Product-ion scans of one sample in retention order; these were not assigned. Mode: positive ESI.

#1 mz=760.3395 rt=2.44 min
strong (>30%): 125.071 129.102 185.090 196.060 213.085 230.149 326.168 377.200 454.225 760.342
medium (5-30%): 183.148 231.154 249.110 259.089 283.109 442.161 551.256 559.244 571.197 677.966 702.834 751.366

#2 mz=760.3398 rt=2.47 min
strong (>30%): 129.102 185.092 213.084 230.148 249.105 326.169 377.199 442.156 454.224 760.333
medium (5-30%): 183.151 186.098 211.140 216.099 298.172 327.173 378.202 478.243 558.194 571.196 589.266 687.322

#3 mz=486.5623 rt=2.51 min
strong (>30%): 120.080 255.144 343.207 458.233
medium (5-30%): 103.052 121.084 129.065 140.082 173.055 175.118 177.102 178.103 191.118 212.137 219.114 231.054 244.093 256.147 272.170 276.134 288.082 295.106

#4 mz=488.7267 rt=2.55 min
strong (>30%): 120.080 255.145 343.209
medium (5-30%): 121.084 158.090 175.118 177.101 191.117 205.095 231.113 244.093 256.146 272.172 276.134 288.081 326.184 344.210 359.120 458.233
weak (<5%): 129.065 140.080 173.055

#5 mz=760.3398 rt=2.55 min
strong (>30%): 129.101 185.091 213.086 326.169 760.343
medium (5-30%): 183.149 196.059 214.092 230.150 249.107 298.174 308.163 339.200 359.193 377.201 454.229 478.251 568.270 686.821 702.819 736.335 751.337

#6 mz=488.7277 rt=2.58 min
strong (>30%): 120.080 255.144
medium (5-30%): 121.083 173.055 175.119 177.101 191.117 205.099 244.093 272.172 276.132 288.082 343.208 344.211 458.235
weak (<5%): 103.054 129.065 140.082 158.092 159.078 212.140 359.120

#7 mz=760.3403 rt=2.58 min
strong (>30%): 129.102 185.091 213.087 230.148 249.108 326.172 377.201 454.229 760.336
medium (5-30%): 148.060 183.148 196.059 231.095 242.149 308.160 327.177 442.162 478.248 568.263 686.812 751.339 752.325

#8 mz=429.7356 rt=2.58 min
strong (>30%): 136.072 155.080 175.116 189.124 201.084 215.138 243.134 258.107
medium (5-30%): 110.069 115.085 120.076 143.116 156.079 157.064 159.093 170.059 172.068 173.096 227.101 252.132 314.166 400.152

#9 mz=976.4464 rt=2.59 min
strong (>30%): 976.442
medium (5-30%): 120.082 272.181 288.134 343.211 344.203 442.129 443.448 458.224 576.809 622.016 649.593 687.431 716.137 723.896 731.568 741.962 815.206 836.113 861.935 959.795 974.370

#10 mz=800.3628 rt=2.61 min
strong (>30%): 201.123 229.118 301.149 700.333
medium (5-30%): 141.100 189.118 204.103 230.119 255.135 260.093 297.154 310.175 328.176 347.651 358.158 429.231 457.234 536.255 566.268 622.023 637.290 750.307

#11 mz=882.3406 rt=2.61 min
strong (>30%): 476.197 882.346
medium (5-30%): 172.102 199.107 207.114 227.099 235.103 284.118 284.145 301.150 320.122 361.143 371.158 407.160 456.168 477.198 491.175 634.265 648.247 691.271 777.303 864.324

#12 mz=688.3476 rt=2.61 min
strong (>30%): 245.075 358.118 688.356
medium (5-30%): 129.104 136.073 147.116 185.060 185.088 216.093 218.146 219.150 229.083 246.072 312.148 330.131 331.238 340.110 343.201 471.201 539.993 561.190 622.020

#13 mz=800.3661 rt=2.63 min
strong (>30%): 169.097 201.123 229.118 301.148
medium (5-30%): 102.053 133.061 201.090 202.123 230.118 259.090 284.124 310.174 312.115 328.190 329.177 358.159 400.208 439.216 457.229 643.997 700.326 791.856

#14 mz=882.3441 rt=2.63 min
strong (>30%): 476.200 477.196 882.347
medium (5-30%): 207.114 227.104 235.107 284.121 371.148 389.132 407.152 408.159 458.180 478.187 591.232 633.257 648.247 672.261 690.259 759.308 777.297 778.308 864.351

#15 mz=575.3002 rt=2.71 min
strong (>30%): 185.161 189.083 234.144 573.327
medium (5-30%): 130.087 130.105 155.083 181.094 183.117 185.088 200.109 211.108 213.157 217.081 258.142 270.180 304.111 389.164 488.147 488.177 506.173 546.251

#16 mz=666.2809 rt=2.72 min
strong (>30%): 622.026
medium (5-30%): 127.084 129.102 147.075 155.078 157.057 167.083 187.071 203.104 217.083 231.099 241.080 244.090 284.120 296.119 316.118 382.146 413.169 477.981 517.218 597.278 623.046

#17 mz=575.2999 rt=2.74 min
strong (>30%): 129.101 185.165 213.159 290.095
medium (5-30%): 141.099 147.135 159.074 169.134 185.091 186.171 189.089 199.071 216.131 217.082 234.145 240.101 272.084 333.211 432.278 488.157 506.176 566.790

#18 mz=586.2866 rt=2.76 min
strong (>30%): 110.070 129.103 147.113 155.091 266.124 586.288
medium (5-30%): 130.087 186.085 203.099 249.100 257.160 258.142 267.154 268.131 285.156 288.134 315.161 332.201 422.217 463.234 486.725 553.239

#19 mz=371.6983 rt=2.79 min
strong (>30%): 110.071 120.079 129.101 136.073 147.110 215.136
medium (5-30%): 102.055 175.118 196.151 207.110 211.118 216.099 217.082 233.128 235.119 247.933 269.940 280.124 283.089 297.985 355.970 369.181

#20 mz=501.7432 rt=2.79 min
strong (>30%): 181.059 217.080 244.093 245.078
medium (5-30%): 102.054 120.079 129.101 141.101 159.077 171.078 173.125 187.072 187.104 199.069 201.122 215.115 218.088 254.144 262.128 315.130 416.266 484.283

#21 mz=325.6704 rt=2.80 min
strong (>30%): 120.077 130.083 147.113 167.081 184.106 201.126 214.100 217.136
medium (5-30%): 110.070 115.026 119.050 139.083 149.072 158.096 169.132 175.123 226.050 229.150 260.110 260.198 270.100 303.146

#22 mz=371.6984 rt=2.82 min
strong (>30%): 100.973 110.069 119.051 129.101 130.084 136.074 275.213
medium (5-30%): 129.064 130.109 148.110 166.060 175.121 202.093 209.137 225.156 237.127 271.146 297.982 307.999 324.128 353.962 355.952

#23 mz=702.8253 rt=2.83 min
strong (>30%): 129.102 183.148 185.093 196.060 213.086 230.147 262.175 702.830
medium (5-30%): 125.069 134.082 167.077 214.091 215.113 226.077 291.129 308.162 326.171 454.230 492.247 571.211 621.305 693.817

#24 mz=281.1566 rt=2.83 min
strong (>30%): 110.070
medium (5-30%): 102.038 111.075 130.087 144.083 147.113 166.060 172.077 176.081 178.133 189.104 190.105 194.093 221.103 223.155 233.134 234.123 239.115 249.099 251.149 258.145 267.107

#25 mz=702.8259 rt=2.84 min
strong (>30%): 129.102 183.149 185.091 196.061 213.088 230.146 326.169 363.217 454.224 702.827
medium (5-30%): 171.076 189.092 211.140 212.146 216.097 226.080 262.173 442.152 596.799 636.801 645.787 693.804

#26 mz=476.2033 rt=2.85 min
strong (>30%): 115.082 129.100 131.993 136.073 149.020 173.127 175.119 205.012 214.077 219.022 229.008 247.019 287.136 304.163 403.227
medium (5-30%): 177.017 201.122 240.132 258.142 269.124 298.113 404.226

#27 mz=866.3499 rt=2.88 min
strong (>30%): 227.100 460.199 461.206 761.306 866.350
medium (5-30%): 207.112 235.107 284.123 309.148 312.113 320.123 355.158 399.154 407.155 442.195 527.211 558.219 575.234 633.236 690.276 762.298 848.337

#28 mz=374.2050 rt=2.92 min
strong (>30%): 129.102 136.073 173.130 229.153 243.087
medium (5-30%): 104.051 110.071 115.048 119.046 120.080 130.085 137.079 141.101 147.113 175.120 186.124 211.106 217.116 235.122 237.105 275.211 279.977

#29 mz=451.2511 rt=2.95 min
strong (>30%): 129.102 136.075 237.122 240.133
medium (5-30%): 110.070 130.085 130.102 133.063 135.065 137.079 155.116 156.078 167.080 177.107 187.104 192.102 201.121 215.101 238.124 245.077 275.206 388.292

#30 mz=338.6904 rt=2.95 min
strong (>30%): 129.101 136.075
medium (5-30%): 91.054 109.067 119.049 120.080 130.089 137.079 147.113 159.088 183.147 187.108 192.102 197.124 201.124 205.137 225.158 235.144 237.121 240.134 245.072 275.205

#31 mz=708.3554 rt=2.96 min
strong (>30%): 129.101 155.080 169.094 183.146 187.074 211.146 213.083 217.077 240.134 258.109 342.132 414.226
medium (5-30%): 231.090 274.113 434.213 442.194 465.218 571.298 576.801 653.320 705.975 706.808

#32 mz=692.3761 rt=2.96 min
strong (>30%): 169.097 213.085 240.133 241.081 342.128 360.141 413.165
medium (5-30%): 129.102 141.103 186.121 195.077 241.139 259.093 283.176 311.170 324.116 332.145 337.189 343.131 471.332 479.259 583.345

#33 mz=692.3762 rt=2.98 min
strong (>30%): 169.097 195.074 240.133 342.128 360.139 413.163
medium (5-30%): 102.054 110.070 129.100 141.101 241.082 259.091 275.208 311.172 343.130 361.137 408.225 414.176 471.324 479.263 499.305 548.992

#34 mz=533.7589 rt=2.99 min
strong (>30%): 129.104 136.073 173.127 201.124
medium (5-30%): 128.108 169.096 169.135 171.073 171.110 172.110 185.100 200.136 226.158 232.105 256.172 287.130 298.139 301.111 304.156 389.146 436.698 454.215

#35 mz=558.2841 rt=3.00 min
strong (>30%): 129.064 129.102 140.070 185.092 203.101 212.108 213.089 216.133 226.123 230.113 231.096 240.130 258.144
medium (5-30%): 102.055 130.086 168.067 183.149 187.144 201.122 313.187 343.166 388.182

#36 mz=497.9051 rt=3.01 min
strong (>30%): 110.069 120.080 129.100 136.073 159.089 159.113 175.118 201.121 207.112 221.095 235.107 240.113 254.104 255.136 256.128 268.124 353.677
medium (5-30%): 112.083 162.091 197.129 261.121 272.173

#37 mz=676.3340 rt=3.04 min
strong (>30%): 129.102 183.148 187.072 203.101 230.107 231.094 240.094 240.131 313.188 416.200 442.230
medium (5-30%): 140.070 185.092 195.075 213.082 226.116 230.154 258.108 416.689 465.219 507.264 602.284

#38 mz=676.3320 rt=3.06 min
strong (>30%): 129.102 185.089 203.102 217.083 230.113 231.096 240.133
medium (5-30%): 102.054 183.149 187.071 204.105 216.135 222.125 223.107 313.184 386.161 442.223 464.718 507.266 543.275 583.289 601.290

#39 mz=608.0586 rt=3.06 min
strong (>30%): 129.101 200.106 203.100 230.113 231.098 240.133 279.134 313.183
medium (5-30%): 140.071 157.098 181.093 183.152 185.092 187.140 195.075 212.105 226.120 240.096 346.211 355.166 589.249 601.291

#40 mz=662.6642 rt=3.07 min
strong (>30%): 129.100 187.070 195.077 212.104 217.081 240.134 266.151 308.160 313.184 325.186 622.026
medium (5-30%): 102.055 184.108 202.116 221.127 258.106 263.143 307.175 442.229 473.195 514.257 619.309

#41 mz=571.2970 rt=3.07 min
strong (>30%): 110.069 129.100 147.109 155.082 159.093 175.116 184.106 185.095 186.124 200.102 212.103 244.167 257.155 260.125 266.146 308.160 325.188 450.247 476.245 498.235 515.269
medium (5-30%): 252.099

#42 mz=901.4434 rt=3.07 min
strong (>30%): 203.100 313.186 825.089 901.437
medium (5-30%): 129.101 130.100 185.092 204.131 213.085 230.114 231.095 240.131 258.106 258.147 507.272 620.313 830.894 831.395 831.403 831.894 832.380 895.425

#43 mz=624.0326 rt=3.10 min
strong (>30%): 622.028
medium (5-30%): 477.987 540.006
weak (<5%): 393.970 455.987 475.991 558.015 624.030

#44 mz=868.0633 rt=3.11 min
strong (>30%): 129.100 185.091 213.086 283.179 326.168 454.228 843.414 868.069
medium (5-30%): 183.150 186.096 189.122 196.062 211.142 214.092 231.098 327.176 343.196 422.209 568.279 638.268 726.339 844.422

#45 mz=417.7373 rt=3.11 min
strong (>30%): 129.101 136.075 143.116 147.113 223.107 244.165 251.106 301.186 414.276
medium (5-30%): 110.072 120.082 121.078 129.066 144.122 155.079 173.129 183.083 183.123 207.112 252.111 302.191 332.152

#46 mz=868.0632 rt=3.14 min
strong (>30%): 129.102 185.092 213.086 326.169 454.228 843.421 868.071
medium (5-30%): 171.075 183.145 211.141 216.094 226.080 230.147 283.171 317.181 339.200 343.195 527.246 655.312 726.329 844.414 862.049

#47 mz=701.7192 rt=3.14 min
strong (>30%): 141.102 169.095 240.133 241.083 342.129 413.167
medium (5-30%): 102.054 130.051 169.133 170.100 213.085 241.135 259.092 311.169 326.171 332.149 337.186 343.134 360.138 408.225 479.261 513.310

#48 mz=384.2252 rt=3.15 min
strong (>30%): 110.070 120.081 136.076
medium (5-30%): 93.043 112.087 113.069 119.045 147.115 155.082 158.098 170.056 173.123 195.086 199.176 209.102 218.143 241.132 266.114 278.128 291.122 303.180 331.217

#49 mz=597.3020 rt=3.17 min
strong (>30%): 126.054 129.102 146.063 173.087 174.059 175.119 294.155 303.098 319.177 582.297 582.801
medium (5-30%): 102.052 110.069 130.103 136.077 158.091 187.104 226.118 227.100 237.131 389.205 580.266

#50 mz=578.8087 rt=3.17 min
strong (>30%): 578.805
medium (5-30%): 101.067 110.071 120.081 129.100 132.101 155.083 157.094 167.078 171.079 173.131 177.099 181.097 203.105 213.081 215.135 231.104 233.159 257.167 258.143 366.182 577.233

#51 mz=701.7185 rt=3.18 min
strong (>30%): 169.098 188.104 195.072 198.087 216.095 230.144 240.134 258.114 311.170 326.170 328.164 342.128 343.125 356.189 387.173 479.264
medium (5-30%): 129.103 167.081 241.079 244.125 413.166 438.237

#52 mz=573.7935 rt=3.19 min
strong (>30%): 104.051 129.101 130.083 228.132 244.091 257.160 275.172 573.792
medium (5-30%): 102.057 146.064 147.113 171.111 174.057 199.105 200.138 226.117 244.128 258.143 298.152 358.174 411.159 565.280

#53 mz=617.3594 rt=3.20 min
strong (>30%): 540.007 617.361
medium (5-30%): 112.084 175.114 187.102 212.110 225.124 226.122 243.128 253.165 273.134 384.191 399.232 409.206 413.969 456.000 468.225 470.307 477.983 498.297 555.355 558.020

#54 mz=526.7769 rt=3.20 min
strong (>30%): 129.101 171.115 199.110 201.125 216.096 341.192
medium (5-30%): 101.069 104.048 112.082 171.075 181.101 185.166 188.107 189.126 201.084 212.097 213.081 215.141 240.100 240.133 418.185 438.228

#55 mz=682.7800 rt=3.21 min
strong (>30%): 129.103 155.079 185.090 213.086 326.161 573.821 574.309 622.032
medium (5-30%): 110.069 136.077 167.076 169.096 173.127 212.102 217.082 242.146 266.144 315.166 385.183 468.240 563.253 574.802

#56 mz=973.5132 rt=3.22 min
strong (>30%): 169.096 240.133 342.131 360.140 413.164 431.175 599.266 973.515
medium (5-30%): 241.080 241.136 311.172 316.115 343.134 408.221 414.171 528.230 638.858 639.365 670.294 758.930 794.460 869.500

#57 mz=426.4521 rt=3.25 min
strong (>30%): 129.101 136.074 201.121 240.134 255.104
medium (5-30%): 110.070 120.080 130.086 137.080 147.113 173.122 175.118 202.127 203.118 212.107 250.115 251.119 258.144 315.171 369.148 386.179 407.193

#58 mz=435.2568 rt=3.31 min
strong (>30%): 129.101 185.165 199.108 204.134 227.103 301.149 318.178 329.181 431.259
medium (5-30%): 147.111 155.080 158.092 186.123 186.166 187.107 197.128 205.137 214.123 215.141 283.140 329.686 340.186

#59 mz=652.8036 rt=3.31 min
strong (>30%): 129.101 226.118 244.129 258.145 652.802
medium (5-30%): 130.085 136.073 171.075 173.090 185.093 199.108 213.088 227.063 244.168 275.172 276.154 296.129 344.129 447.148 467.232 516.213 544.209

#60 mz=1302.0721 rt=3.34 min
strong (>30%): 413.162 844.361 845.368 1302.078
medium (5-30%): 185.092 213.088 244.093 284.126 299.168 317.181 326.165 373.133 395.152 454.233 528.199 568.284 727.295 728.282 1021.431 1086.458 1126.451 1293.546

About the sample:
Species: Mus musculus
Acquired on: maXis
Preparation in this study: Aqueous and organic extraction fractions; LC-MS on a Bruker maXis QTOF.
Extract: aqueous
Dataset: Mouse dataset
